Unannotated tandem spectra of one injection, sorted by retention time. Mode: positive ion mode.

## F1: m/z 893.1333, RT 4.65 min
mass,Abund
251.035,10
501.060,14
626.070,100
688.577,12
751.084,45

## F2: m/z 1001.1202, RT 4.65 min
mass,Abund
501.057,6
626.067,40
688.569,10
751.080,100
751.585,4
813.575,8
876.094,17

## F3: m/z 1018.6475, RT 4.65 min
mass,Abund
126.024,19
251.035,24
501.057,15
626.070,34
751.084,91
751.589,19
752.086,58
813.583,27
814.080,39
814.581,36
876.094,76
876.589,44
877.093,100
1002.109,17

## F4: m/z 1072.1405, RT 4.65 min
mass,Abund
251.040,7
626.077,11
751.088,58
751.589,16
752.086,21
813.591,65
814.076,27
814.581,22
876.094,100
876.597,30
877.097,41
938.597,31
939.113,12
1001.091,7

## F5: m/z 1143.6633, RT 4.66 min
mass,Abund
126.026,12
251.035,17
751.080,21
876.098,50
876.597,9
877.088,28
938.610,12
939.096,23
939.596,16
1001.109,61
1001.611,23
1002.105,100
1064.613,17
1127.129,12

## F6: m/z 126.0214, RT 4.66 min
mass,Abund
44.054,100
64.973,5

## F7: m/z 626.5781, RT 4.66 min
mass,Abund
126.023,21
251.033,100
252.040,16
376.045,11
377.051,5

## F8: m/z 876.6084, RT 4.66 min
mass,Abund
126.023,17
251.037,76
252.038,11
376.053,18
501.060,100
502.061,25
626.067,78
627.069,42
751.080,8
752.089,9

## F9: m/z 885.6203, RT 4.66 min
mass,Abund
126.024,26
251.035,100
253.032,11
376.050,17
501.057,48
502.064,12
626.063,61
627.066,59
688.573,14
689.576,42
751.076,12
752.078,11
876.069,8
878.096,11

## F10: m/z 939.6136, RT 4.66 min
mass,Abund
126.024,18
251.035,100
253.043,15
376.039,11
503.050,11
626.074,21
626.573,18
627.069,58
628.069,11
688.573,18
689.580,89
690.074,15
751.072,18
752.070,42

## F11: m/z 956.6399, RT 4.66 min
mass,Abund
126.021,10
251.035,35
627.062,10
688.584,26
689.078,10
689.576,44
690.063,13
751.084,25
751.589,11
752.086,100
752.583,17
814.589,53
815.078,14
877.097,10

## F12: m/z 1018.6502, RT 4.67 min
mass,Abund
126.023,15
251.035,28
626.070,21
751.076,87
751.581,21
752.078,73
813.587,22
814.080,29
814.577,41
876.086,55
876.593,23
877.093,100
1001.100,9
1002.114,15

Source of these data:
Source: Haliotis discus hannai
Mass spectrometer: ABI Sciex 5600 TripleTOF
Treatment: 31 °C acute heat for 3 hours
Acclimation: 30 °C for 62 days
Method: positive ion mode, HILIC
Material: hepatopancreas
This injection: chromatography: HILIC; Acquity UPLC BEH Amide (100 x 2.1mm, 1.7µm); heat exposure: group H exposure to 31°C for 3hours
Dataset: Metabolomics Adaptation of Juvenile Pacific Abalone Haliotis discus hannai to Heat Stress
